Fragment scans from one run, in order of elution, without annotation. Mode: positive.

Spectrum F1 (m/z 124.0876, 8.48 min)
m/z|intensidad
107.0606|158
124.0876|1000

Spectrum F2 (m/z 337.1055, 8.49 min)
m/z|intensidad
83.0777|64
115.1172|107
188.0700|41
277.2146|77
277.8947|51
310.1311|74
316.1359|84
337.1036|1000

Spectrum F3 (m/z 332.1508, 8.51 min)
m/z|intensidad
113.0603|122
149.0636|1000
150.0684|183
198.1563|214
219.8718|115
258.8612|183
275.1592|115
293.8702|107
295.1894|221
330.1718|267

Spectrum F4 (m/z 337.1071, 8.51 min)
m/z|intensidad
112.0799|53
139.1101|59
139.1383|53
195.1236|74
198.1815|56
319.1668|74
335.1880|56
337.1044|1000

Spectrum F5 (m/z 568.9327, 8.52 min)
m/z|intensidad
115.0768|230
115.1128|876
117.0923|814
173.1528|1000
175.1315|340
231.1950|364
307.2452|251
349.2541|165
465.3465|161
566.5701|189

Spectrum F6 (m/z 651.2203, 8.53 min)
m/z|intensidad
117.0929|393
157.1235|291
195.1434|342
231.1639|316
233.1810|453
239.2387|308
307.1576|291
337.1044|803
573.4380|1000
574.4327|367

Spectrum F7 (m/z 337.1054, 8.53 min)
m/z|intensidad
101.0984|132
151.1015|157
180.8704|117
213.0921|102
225.1001|127
247.1328|91
311.8769|132
335.2142|178
337.1075|1000

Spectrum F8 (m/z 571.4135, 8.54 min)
m/z|intensidad
81.0290|187
115.1132|1000
117.0923|680
173.1544|926
175.1361|616
231.1949|243
233.1751|771
249.2103|183
291.2165|180
309.2225|176

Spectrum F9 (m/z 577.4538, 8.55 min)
m/z|intensidad
115.1132|1000
117.0919|276
173.1529|700
175.1329|329
185.1318|212
191.1720|276
214.1549|300
232.1129|218
243.1761|229
337.1045|453

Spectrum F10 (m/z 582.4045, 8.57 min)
m/z|intensidad
115.1127|207
173.1556|128
231.2064|125
249.2160|92
265.1474|135
273.1846|105
301.2184|92
301.7198|102
544.8890|92
582.4040|1000

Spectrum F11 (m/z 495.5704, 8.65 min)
m/z|intensidad
204.0646|360
215.1612|281
225.0015|315
252.8255|303
267.1629|270
271.0262|303
284.8129|449
428.7536|202
492.5607|292
495.5710|1000

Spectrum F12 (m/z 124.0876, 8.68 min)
m/z|intensidad
109.0849|100
124.0863|1000

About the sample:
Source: Homo sapiens
Acquired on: maXis
Study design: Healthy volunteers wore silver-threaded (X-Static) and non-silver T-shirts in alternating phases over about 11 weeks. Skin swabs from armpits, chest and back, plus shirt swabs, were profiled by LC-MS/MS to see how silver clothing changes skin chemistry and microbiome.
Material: skin swab, armpit
Time: Week 11
Method: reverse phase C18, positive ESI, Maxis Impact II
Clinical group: healthy
Title: Lululemon clothes study
Tags: clothes, beauty
